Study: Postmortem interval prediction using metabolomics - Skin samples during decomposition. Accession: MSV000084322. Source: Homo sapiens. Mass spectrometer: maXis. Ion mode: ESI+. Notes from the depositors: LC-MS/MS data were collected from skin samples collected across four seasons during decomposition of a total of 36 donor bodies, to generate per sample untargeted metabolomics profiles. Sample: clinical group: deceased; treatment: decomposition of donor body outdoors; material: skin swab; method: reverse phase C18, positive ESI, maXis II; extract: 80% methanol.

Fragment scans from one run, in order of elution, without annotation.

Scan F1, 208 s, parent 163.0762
strong (>30%): 105.0331 100.9869
medium (5-30%): 133.0437 128.9845 131.0394 136.0857

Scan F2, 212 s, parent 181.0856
strong (>30%): 123.0445 105.0277
medium (5-30%): 123.0228 163.0768 109.1031 145.1133 147.1154 106.0388 155.0175 165.0982 164.1014

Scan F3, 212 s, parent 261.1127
strong (>30%): 261.1106
medium (5-30%): 165.1227 243.1245 209.1432 164.0522 217.0606 191.0515
weak (<5%): 159.1167 133.1040 211.1665 98.9781 183.1736 225.1403 238.9911 247.0297 192.0007 139.1610 215.0178 256.2223 245.1091

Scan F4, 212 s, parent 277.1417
strong (>30%): 277.1410
medium (5-30%): 104.9997 99.0436 123.1117 234.1581 193.1643 227.1092 235.1359 169.0927 267.1932 171.0831 237.0665 259.0125 203.0293 215.0959 239.1694 241.1451 261.1497 158.0777 275.2009 235.0909 219.1003

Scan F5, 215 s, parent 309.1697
strong (>30%): 309.1662 307.1926
medium (5-30%): 275.2086 247.1401 133.0695 307.1559 231.1652 233.1633 133.0976 273.0921 105.0372 189.1256 211.1430 126.0634 177.0607 244.0550 258.1265 167.0603 165.1327 187.1134 199.1516 293.2172

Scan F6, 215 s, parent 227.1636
strong (>30%): 211.0983 209.1525 149.0570 227.1596 191.1407 127.0717 163.1163 165.1319
medium (5-30%): 99.0783 127.0429 97.0741 211.1430 173.1382 225.1156 205.0362 153.0955 105.0314 208.1416 191.1048 195.1358 209.1181 137.0669

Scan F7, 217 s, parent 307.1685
strong (>30%): 291.1993 107.0536 189.1149 305.1420
medium (5-30%): 305.2525 291.1638 257.1253 83.0872 147.0857 261.1093 281.2012 246.1987 173.1205 235.1519 251.1644 289.1311 305.1934 187.1492 215.0209 191.0005 291.1283 147.1151

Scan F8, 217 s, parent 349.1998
strong (>30%): 349.1984
medium (5-30%): 347.1832 189.1028
weak (<5%): 347.2180 249.1065 313.1732 211.1308 181.0597 143.0575 207.1294 183.1002 219.0860 288.1250 225.0842 84.9576 135.0808 257.1982 327.1401 147.0809 329.0090 209.1389 297.0656

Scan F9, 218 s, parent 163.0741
strong (>30%): 163.0724 105.0340
medium (5-30%): 135.1208 108.0400

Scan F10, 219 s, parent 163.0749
strong (>30%): 163.0733 105.0333
medium (5-30%): 115.0689 81.0720 92.0598 106.0352 142.0638
weak (<5%): 145.1273

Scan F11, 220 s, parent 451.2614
strong (>30%): 451.2673 449.2485 449.1973
medium (5-30%): 233.0632 435.1878 163.0758 337.1170 333.1707 435.1410 283.0515 275.1396 83.0465 281.1451 397.1301 319.1519 418.2391 433.1960 247.0925 393.2755 433.2343 149.0962 267.1502

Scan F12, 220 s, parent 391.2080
strong (>30%): 391.2096
medium (5-30%): 389.2522 389.1868 233.0806 373.2071 193.1261 373.1691 375.2137 313.2314
weak (<5%): 203.0966 145.0986 265.1378 275.1471 357.1531 157.0937 253.1614 205.1110 233.0316 355.1840 251.0981 109.0961 149.0944

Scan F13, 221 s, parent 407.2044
strong (>30%): 407.2044 251.1236
medium (5-30%): 405.1820 233.0729 234.0845 189.0737 389.1976 253.1623 207.0989 291.1457 293.1430 227.1461 267.1670 293.1041 347.1581 252.0873 215.1197 231.0657 349.1668
weak (<5%): 307.1476 257.1042 283.1195

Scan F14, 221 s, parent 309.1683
strong (>30%): 307.1349 307.1549 307.1845 249.1521 205.0941 183.1025 227.1609 105.0302 139.1040 175.0888 209.0841 291.1950
medium (5-30%): 121.1012 290.1609 307.0982 128.0110 135.1224 131.0762 211.0764 291.1624 109.0640 175.1138

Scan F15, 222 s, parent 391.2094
strong (>30%): 389.2533 391.2104
medium (5-30%): 389.1806 373.1956 189.1058 227.1372 233.0816 203.0792 126.8399 333.1641 220.9783 373.0859 107.0461 347.0796 125.0985 245.1002 227.0956
weak (<5%): 209.1483 357.1915 181.0604 205.1092 245.0620

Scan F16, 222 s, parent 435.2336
strong (>30%): 233.0774 433.2272 433.1982 234.0829 223.0950 265.1367 318.2086 298.1584 174.0725 227.1250
medium (5-30%): 165.0172 418.1533 215.0903 177.0547 263.0993 251.0957 251.1259 399.1923 155.1037 191.1494 229.1124 417.2440

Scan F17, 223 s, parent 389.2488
strong (>30%): 389.2493
medium (5-30%): 387.2001 217.0792 245.1427 301.0991 233.0685 387.2466 373.2108 287.1241 338.0834 137.0926 176.0548 340.1310 206.0713 374.1457 353.2062 192.0766 189.0722 311.1369 207.1452 317.2158 209.0661

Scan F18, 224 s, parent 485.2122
strong (>30%): 485.2169 483.2427
medium (5-30%): 199.1552 207.1378 349.2073 251.1228 231.1314 121.0510 227.1076 466.0992 149.0952 170.1188 161.1005 287.1137 233.0143 277.1279 375.0961 143.0940 280.1619 295.1304 296.1028 275.1168

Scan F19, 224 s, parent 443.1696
strong (>30%): 233.0830 233.0668
medium (5-30%): 427.2368 441.2131 441.2510 273.1209 235.0810 387.1985 391.2284 285.1658 397.0683 425.1504 441.1656 207.1414 199.0950 149.0878 247.1283 125.0632 182.0450 205.0067 245.1345 105.0655

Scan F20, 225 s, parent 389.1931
strong (>30%): 217.0784 387.1504 387.2307 235.0915
medium (5-30%): 217.0448 167.0677 213.1012 218.0916 233.0761 343.0786 369.1323 337.1053 107.0843 277.0586 251.0344 307.1766 371.1959 141.0194 141.0993 193.0718 263.1065 221.0919

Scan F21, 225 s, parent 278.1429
strong (>30%): 247.0599 247.0898 155.0984 239.1179 261.1091 109.0633 155.0645 189.0543 260.1899 199.0542 121.0667 195.0211 182.0105 233.1243 259.1813 179.0660 189.0772 194.0806 243.0567 99.0894
medium (5-30%): 125.0547 191.1473

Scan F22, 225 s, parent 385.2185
strong (>30%): 385.2241 383.2041 349.1889 367.2081 365.2301 323.1875 351.1987
medium (5-30%): 181.1126 181.1311 365.1925 83.0481 101.0610 221.1420 211.1009 179.1073 199.1098 251.0908 306.1857 351.2525 100.0537 190.9955 217.0786

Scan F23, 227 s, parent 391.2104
strong (>30%): 391.2083 389.2025
medium (5-30%): 233.0778 251.1141 389.1475 149.0626 195.0966 245.1103 139.0782 373.1725 375.1751 357.2046 331.1489 235.1411 123.0847 348.2267
weak (<5%): 167.0819 189.1117 265.0987 372.1358 307.1442 175.0956

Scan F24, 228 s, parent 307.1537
strong (>30%): 307.1540 305.1638
medium (5-30%): 109.0656 262.1449 291.1675 179.0735 209.1580 235.0549 247.1673 150.0513 165.0959 185.1549 248.1429 95.0883 275.1057 277.0510 99.0834 226.1911 273.1158 265.2564 231.1407 271.1423

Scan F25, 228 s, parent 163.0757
strong (>30%): 163.0778
medium (5-30%): 101.0923 105.0362 105.0684 145.1107

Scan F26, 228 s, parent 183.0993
strong (>30%): 183.0974
medium (5-30%): 177.9836 88.9342 147.0810 178.9952 125.0616 165.1230 155.0945 159.9622 124.0439 125.0965 100.9344 122.1021 148.1203 141.9324
weak (<5%): 158.8078

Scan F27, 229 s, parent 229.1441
strong (>30%): 229.1467 211.0979 149.0641 149.0498 127.0821
medium (5-30%): 93.0690 195.1062 105.0416 175.1099 121.1001 193.1197 212.0987 127.1162 151.1089 215.0069 147.1205 168.0728 151.0727 210.1068 95.0812 170.0208 150.0462

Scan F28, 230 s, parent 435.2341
strong (>30%): 435.2324
medium (5-30%): 433.2368 233.0761 433.1752 225.1335 399.2170 231.1156 184.1238 199.1361 419.2197 183.1258 217.1595 366.1412 263.0669 222.0885 193.0815 175.1080 108.0556 223.1363 235.0917 361.2399 219.1012

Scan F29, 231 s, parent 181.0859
strong (>30%): 181.0830 105.0308
medium (5-30%): 99.0460 124.0724 141.9585 145.0946 135.1197 163.0607 163.0839 135.0797 151.1191 162.0604 159.8611 96.0893 165.0904 131.9747

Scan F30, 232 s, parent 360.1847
strong (>30%): 163.0762
medium (5-30%): 105.0344 343.1689 267.0596 344.1235 164.0809 341.1984 163.0267 307.2244 323.1927 147.0893 165.0941 253.0622 173.0635 137.0930 175.1020 281.2171 251.1953 358.2917 83.0339 99.0836 225.1655

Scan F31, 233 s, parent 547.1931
strong (>30%): 337.1042
medium (5-30%): 233.0809 338.1092 335.1758 339.1169
weak (<5%): 337.1576 233.1168 335.2100 336.9803 278.1551 133.0791 336.1764 263.1273

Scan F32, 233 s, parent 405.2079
strong (>30%): 387.2002 227.1304 217.1117 245.1392 199.0964 269.1225
medium (5-30%): 388.1955 403.1791 233.0795 125.0588 189.1052 97.0678 242.0585 211.0797 387.1271 125.1042 273.1497 357.1839 369.1808 388.1209 213.1130 175.0640

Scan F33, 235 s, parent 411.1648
strong (>30%): 411.1602
medium (5-30%): 409.2268 225.1096 351.1473 292.0875 373.2221 251.1644 377.2330 203.0488 177.0990 291.1285
weak (<5%): 187.0817 239.1110 291.1090 209.1343 149.1009 225.1514 333.1847 207.1198 237.1416 193.1265 209.1192

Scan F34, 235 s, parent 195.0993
strong (>30%): 195.0972
medium (5-30%): 97.0263 175.1204 123.0415 154.9631 161.9847 137.0595

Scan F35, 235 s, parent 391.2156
strong (>30%): 373.2230 231.1265 389.1956 374.2264 217.1391
medium (5-30%): 245.1421 355.2097 157.0889 213.1143 203.1194 125.1057 245.1133 232.1032 233.0776 352.0963 357.1833 389.2339 227.1021 204.1301 375.2008 149.0468 357.1403

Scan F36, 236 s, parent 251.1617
strong (>30%): 251.1638
medium (5-30%): 191.1149 233.1248 175.1169 168.0633 235.1670 249.0755 233.1921 187.1487 247.0831 200.9735 235.0425 235.1331
weak (<5%): 240.9957 227.9978 233.1541 127.1140

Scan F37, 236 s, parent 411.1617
strong (>30%): 411.1626 393.2147 409.2522
medium (5-30%): 409.1886 293.0903 395.2003 99.0519 391.2067 96.0474 377.2428 135.0880 253.1366 351.1471 102.0594 222.0868 225.1255 261.1914 295.1623 229.1608 277.1343 229.0499 273.0880

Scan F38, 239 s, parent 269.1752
strong (>30%): 177.1255 251.1973 149.1372 209.1212 173.1427 251.1693 267.1556 267.1849 235.2029 81.0655 250.0139
medium (5-30%): 131.0846 184.0765 85.0321 123.1137 125.0959 189.1102 150.0784 159.1194 179.1246 245.0281 183.1079

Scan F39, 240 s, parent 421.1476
strong (>30%): 421.1495 419.2385
medium (5-30%): 419.2094 261.1077 419.1599 351.2131 213.1088 97.0624 209.0778 267.1527 401.1969 397.1285 211.0592 229.1472 263.1311 375.1671 377.2402 404.1705 94.0578 239.0682 263.0922 275.1653

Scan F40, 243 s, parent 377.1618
strong (>30%): 258.1017 105.0360
medium (5-30%): 295.0793 160.9906 313.0934 99.0444 375.2162 265.1115 179.0024 249.0996 375.1791 237.0507 135.1093 267.0653 295.2029 375.0989 177.0059 183.0925 278.0950 137.0689 235.0695 197.0092

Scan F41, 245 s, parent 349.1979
strong (>30%): 349.1988
weak (<5%): 163.0847 238.0946 163.1209 173.1144 105.0323 347.1949 233.1578 251.1387 143.0732 232.1028 239.1057 101.0626 165.0797 331.2170 310.1203 171.1172 141.0911 311.0584 325.2014 183.0839 301.0936

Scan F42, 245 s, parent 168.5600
strong (>30%): 105.0337
medium (5-30%): 111.1225 107.0748

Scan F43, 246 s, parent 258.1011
strong (>30%): 163.0766 215.0183 164.0768 179.0052 197.0119 240.1281 117.0943 160.9841
medium (5-30%): 209.0635 197.0811 239.1644 239.1300 163.0439 173.0494 162.0007 105.0308 106.0403 160.9506 100.0860 214.9676 123.0767 191.0544

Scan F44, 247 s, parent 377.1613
strong (>30%): 258.1014
medium (5-30%): 295.0841 215.0223 160.9899 313.0990 197.0114 105.0343 277.0709 179.0015
weak (<5%): 259.1055 197.0844 191.0611 296.0895 255.0576

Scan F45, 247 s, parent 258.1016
strong (>30%): 164.0777 215.0229 163.0739 105.0326 197.0128 240.1304 117.0912 258.0999
medium (5-30%): 179.0039 240.1888 239.1288 241.1363 118.0936 196.9828 124.0518 160.9944 239.1641 106.0382 216.0185 99.0802 191.0593 240.0788

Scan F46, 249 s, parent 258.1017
strong (>30%): 164.0780 240.1315 215.0159 163.0732 117.0918 105.0326 240.1994
medium (5-30%): 258.1044 241.1727 215.0412 95.0645 160.9898 151.1213 139.0689 173.1149 170.1207 213.0542 123.0483 125.0969 239.1303 197.0092 118.0919

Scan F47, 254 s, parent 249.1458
strong (>30%): 249.1424
medium (5-30%): 173.0974 231.1582 203.1147 233.1211 177.1318 197.0069 215.0519 111.0874 232.1425 165.1023 245.0526
weak (<5%): 231.1397

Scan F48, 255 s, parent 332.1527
strong (>30%): 149.0599 105.0360
medium (5-30%): 295.2270 149.1283 123.1136 316.1186 150.0582 231.1254 315.1146 330.2461 185.1562 109.0675 224.1858 286.0594 278.1406 295.1917 108.0594 267.1621 167.0737 209.0256 330.1438 126.1195

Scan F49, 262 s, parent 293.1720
strong (>30%): 291.1614 277.2214 123.0418 163.1064 189.1213 155.1129 275.1657 177.1202 277.1844 153.1339 161.0824 277.1466 189.1593 173.1344 235.1333 107.0452 249.1504 259.1729 283.1159 172.1251 121.0897 124.0483

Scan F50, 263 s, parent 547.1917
strong (>30%): 337.1048
medium (5-30%): 338.1077 233.0756 261.0681 337.0297 307.1829 545.2686 545.3534
weak (<5%): 171.1051 527.3079 544.2658 175.0863 261.0394 261.1071 432.1966 339.1258 339.0393 487.3167 339.0853 311.1537 221.0726 223.1183

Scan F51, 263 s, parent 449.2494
strong (>30%): 449.2490 415.2282 447.2686 447.2436
medium (5-30%): 261.1133 245.1344 431.2340 233.0844 447.1901 229.1474 163.0714 291.0982 351.1906 149.0651 167.1104 265.1088 199.1544 213.1234 229.0775 123.0834 260.0676 335.1922

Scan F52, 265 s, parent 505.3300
strong (>30%): 505.3304
medium (5-30%): 503.2542 267.1617 233.0785 503.2950 261.1112 267.1304 302.1190 209.1580 391.1703 249.1540 293.0553 349.2201 235.0593 294.1665 413.2252 444.1250
weak (<5%): 264.0962 450.1763 303.1359 350.1355 139.0317

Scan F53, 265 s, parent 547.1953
strong (>30%): 337.1062
medium (5-30%): 233.0839 338.1044 261.1106 545.2462 335.1781 339.1668 233.0491
weak (<5%): 347.1900 339.1145 287.0804 209.0936 337.1674 259.0972 509.2988 290.1236 339.0979 234.0837 487.2345 529.3559 544.3104 356.1702

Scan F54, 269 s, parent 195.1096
strong (>30%): 82.9883 139.0442 107.0750 95.0506 139.0622 98.0638 136.0526 149.1360

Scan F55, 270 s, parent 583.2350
strong (>30%): 583.2352
medium (5-30%): 523.2014 463.1928 524.2015 201.1251 403.1764 581.3295 523.2495 183.1147 261.1406 267.1529 321.1600 343.1525 581.3786
weak (<5%): 580.3669 404.1708 157.1023 579.3197 581.1932 581.2361 163.0624 463.1136

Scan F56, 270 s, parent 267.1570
strong (>30%): 267.1551
medium (5-30%): 261.0883 233.1322 153.0898 247.2616 249.1379 111.0666 265.1503 185.0607 180.0161 213.1304 115.1144 248.1275 251.1590 203.0667 192.1359 93.0705 181.1213 209.1066 181.1004 208.1281 222.1656

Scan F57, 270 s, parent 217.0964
strong (>30%): 177.0935 105.0290 115.0759 91.0812 161.0018 189.0982
medium (5-30%): 199.0946 167.0945 181.0813 199.1312 201.1536 176.0716

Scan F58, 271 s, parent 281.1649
strong (>30%): 281.1660
medium (5-30%): 211.0785 225.0916 199.0715 197.0453 213.0867 197.0641 212.0788 263.1555 226.0881 109.0928 227.0228
weak (<5%): 239.0604 178.0700 259.0252 239.1058 221.0830 267.0497 213.0701 247.2350 210.1569 147.0743

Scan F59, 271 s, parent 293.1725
strong (>30%): 293.1687 291.1595 275.2015 277.2207
medium (5-30%): 291.1953 285.0619 179.1067 249.0876 97.0654 213.1663 178.9954 133.1020 93.0708 236.1315 177.0973 235.1161 143.0005 245.0307 231.2164 106.0342 189.1100 202.1771

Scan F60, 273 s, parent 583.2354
strong (>30%): 583.2366
medium (5-30%): 523.2239 463.1777 343.1545 463.1962 201.1292 267.1581 464.1987 581.3244 403.1824 347.1801 524.2241 524.1863 337.1088 211.1312
weak (<5%): 267.1013 581.2369 580.3694 345.1456 580.3387 324.1266 381.1795

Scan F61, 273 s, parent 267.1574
strong (>30%): 267.1538
medium (5-30%): 251.2000 249.1876 230.9863 209.0786 241.0745 249.1406 251.1020 199.0542 265.1548 83.0769 119.0786 210.1222 231.0843 112.0831 135.0209 187.1328
weak (<5%): 245.0386 263.0550 183.8562 193.0135 250.1791

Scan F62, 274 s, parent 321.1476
strong (>30%): 319.1474 321.1449
medium (5-30%): 305.1795 165.1302 105.0303 269.1176 241.0795 95.0827 107.0885 155.1061 160.9911 249.0660 294.1627 263.1369 195.1112 215.0216 241.1890 137.1009 282.1119 153.0274 149.0923 237.1130

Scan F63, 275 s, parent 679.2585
strong (>30%): 365.1349 337.1041
medium (5-30%): 366.1441 338.1171 365.1912 677.3851 364.1852 235.1532
weak (<5%): 227.1483 353.2024 221.1214 413.2071 150.9982 367.2146 338.0648 470.1587 677.3010 307.1983 395.1829 367.1419 411.1420 267.1656
